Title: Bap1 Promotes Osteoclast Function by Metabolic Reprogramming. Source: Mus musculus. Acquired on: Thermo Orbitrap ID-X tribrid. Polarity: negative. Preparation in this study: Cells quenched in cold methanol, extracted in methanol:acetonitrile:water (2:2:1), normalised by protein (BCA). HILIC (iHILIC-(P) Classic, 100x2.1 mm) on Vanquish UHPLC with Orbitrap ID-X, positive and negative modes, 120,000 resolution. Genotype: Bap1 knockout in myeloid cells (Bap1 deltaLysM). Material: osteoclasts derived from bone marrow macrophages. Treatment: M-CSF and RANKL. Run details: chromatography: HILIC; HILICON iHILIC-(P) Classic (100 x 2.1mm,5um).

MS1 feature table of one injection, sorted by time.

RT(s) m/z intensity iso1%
607 166.054 1.4e4 -
607 115.051 1.3e4 -
607 394.885 7.8e3 -
607 416.867 2.8e3 -
607 236.931 2.3e3 -
607 174.041 1.8e3 -
609 134.047 1.8e4 -
609 123.902 1.7e4 -
609 101.024 1.7e4 -
609 95.980 1.1e4 -
609 96.977 5.2e3 -
609 235.954 4.2e3 -
609 212.913 3.6e3 -
609 117.056 1.7e3 -
609 572.812 1.3e3 -
611 91.030 1.4e4 -
611 116.072 1.1e4 -
613 194.869 1.6e3 -
613 438.804 1.2e3 -
614 78.959 6.6e3 -
614 174.962 3.4e3 -
616 112.052 2.3e4 -
616 238.899 4.1e3 -
616 316.869 3.3e3 -
616 274.882 3.1e3 -
616 612.804 2.5e3 -
616 218.899 2.5e3 -
616 500.773 1.7e3 -
616 590.822 1.6e3 -
618 158.925 2.8e4 -
618 99.020 2.5e4 -
618 260.874 2.3e4 -
618 130.087 2.1e4 -
618 116.929 1.6e4 -
618 323.146 7.9e3 -
618 436.838 7.2e3 -
618 86.975 7.1e3 -
618 458.821 4.7e3 -
618 414.857 4.2e3 -
618 282.856 4.0e3 -
618 522.756 1.9e3 -
618 634.785 1.8e3 -
618 276.848 1.7e3 -
618 342.316 1.6e3 -
618 478.792 1.6e3 -
620 156.944 1.1e4 -
620 116.072 1.0e4 -
620 238.900 3.7e3 -
620 93.019 3.6e3 -
620 133.052 1.7e3 -
620 480.803 1.7e3 -
620 648.875 1.7e3 -
620 115.004 1.3e3 -
620 141.092 1.3e3 -
620 146.036 1.3e3 -
622 113.055 1.4e3 -
622 152.072 1.3e3 -
622 213.113 1.2e3 -
624 89.024 3.7e4 4
624 196.939 3.2e4 -
624 126.905 9.1e3 -
626 123.902 1.6e4 -
626 82.041 1.2e4 -
626 92.022 6.7e3 -
626 174.961 4.3e3 -
626 156.950 3.3e3 -
628 83.025 3.7e4 -
628 121.041 1.9e4 -
628 145.098 1.4e4 6
628 86.975 8.5e3 -
628 88.988 6.5e3 -
628 93.019 3.3e3 -
628 343.044 3.0e3 -
630 116.035 1.6e4 -
630 116.072 1.1e4 -
630 111.020 8.6e3 -
630 105.936 8.2e3 -
630 160.025 2.4e3 -
630 166.051 1.4e3 -
632 116.928 1.5e4 -
632 372.903 1.4e4 -
632 144.975 1.3e4 -
632 724.832 1.2e3 -
634 96.977 6.0e3 -
634 548.867 5.3e3 -
634 570.849 3.3e3 -
634 164.035 2.8e3 -
634 130.041 2.6e3 -
634 592.831 1.9e3 -
634 177.067 1.4e3 -
634 272.934 1.3e3 -
634 278.887 1.3e3 -
636 128.035 3.4e4 -
636 130.087 1.9e4 -
636 84.028 1.3e3 -
636 388.877 1.2e3 -
637 134.047 1.9e4 -
637 145.041 1.7e3 -
639 166.054 1.4e4 -
639 115.051 1.2e4 -
639 147.030 3.9e3 -
639 93.019 3.7e3 -
639 143.108 3.0e3 -
639 169.087 1.7e3 -
639 140.046 1.5e3 -
639 165.041 1.3e3 -
639 158.047 1.3e3 -
639 124.007 1.3e3 -
639 159.031 1.3e3 -
639 259.119 1.2e3 -
641 130.087 2.0e4 -
641 116.035 1.4e4 -
641 151.061 2.3e3 -
641 227.165 1.4e3 -
641 134.061 1.4e3 -
643 102.020 6.9e3 -
643 158.925 5.8e3 -
643 156.078 3.2e3 -
643 156.030 1.5e3 -
645 318.858 1.2e4 -
645 154.947 8.3e3 -
645 178.060 5.6e3 -
645 371.050 5.5e3 -
645 195.086 4.4e3 -
645 393.032 2.7e3 -
645 547.015 2.6e3 -
645 91.024 1.8e3 -
645 174.101 1.5e3 -
647 95.980 9.3e3 -
647 114.936 3.9e3 -
647 525.033 2.6e3 -
647 568.995 2.0e3 -
647 374.879 1.8e3 -
647 156.041 1.7e3 -
647 184.061 1.3e3 -
647 140.986 1.2e3 -
647 162.056 1.2e3 -
649 98.025 3.0e4 -
649 101.024 1.7e4 -
649 97.041 9.4e3 -
649 98.967 4.6e3 -
649 198.954 2.6e3 -
649 104.035 1.4e3 -
649 255.225 1.2e3 -
651 172.958 7.6e3 -
651 162.031 1.4e3 -
653 99.020 2.2e4 -
653 116.035 1.5e4 -
653 153.031 1.9e3 -
653 117.004 1.4e3 -
655 89.024 3.3e4 -
655 112.052 2.2e4 -
655 100.986 2.0e4 -
655 91.040 1.6e4 -
655 96.970 1.5e4 -
655 135.045 9.9e3 -
655 124.040 7.4e3 -
655 232.925 2.0e3 -
655 243.124 1.3e3 -
657 235.954 7.2e3 -
657 436.841 2.1e3 -
657 410.858 1.3e3 -
657 105.019 1.3e3 -
657 183.103 1.3e3 -
659 74.994 2.7e3 -
660 75.009 2.6e4 -
660 87.009 1.9e4 -
660 174.961 3.7e3 -
660 156.950 2.7e3 -
662 121.041 1.8e4 -
662 115.051 1.2e4 -
662 93.019 4.3e3 -
662 129.030 4.0e3 -
662 101.036 3.0e3 -
662 201.113 1.6e3 -
662 128.072 1.4e3 -
662 157.062 1.3e3 -
664 132.012 1.5e3 -
666 194.906 2.3e4 -
666 96.970 1.9e4 -
666 116.929 1.7e4 -
666 135.045 1.1e4 -
666 394.885 8.0e3 -
666 96.977 6.0e3 -
666 548.868 4.7e3 -
666 398.825 4.4e3 -
666 394.872 1.8e3 -
666 242.176 1.6e3 -
666 198.909 1.4e3 -
666 270.102 1.3e3 -
668 128.035 3.4e4 -
668 112.052 2.5e4 -
668 130.087 2.2e4 -
668 123.902 2.1e4 -
668 121.041 1.8e4 -
668 91.030 1.4e4 -
668 113.036 8.4e3 -
668 82.030 6.3e3 -
668 234.936 5.9e3 -
668 94.030 4.4e3 -
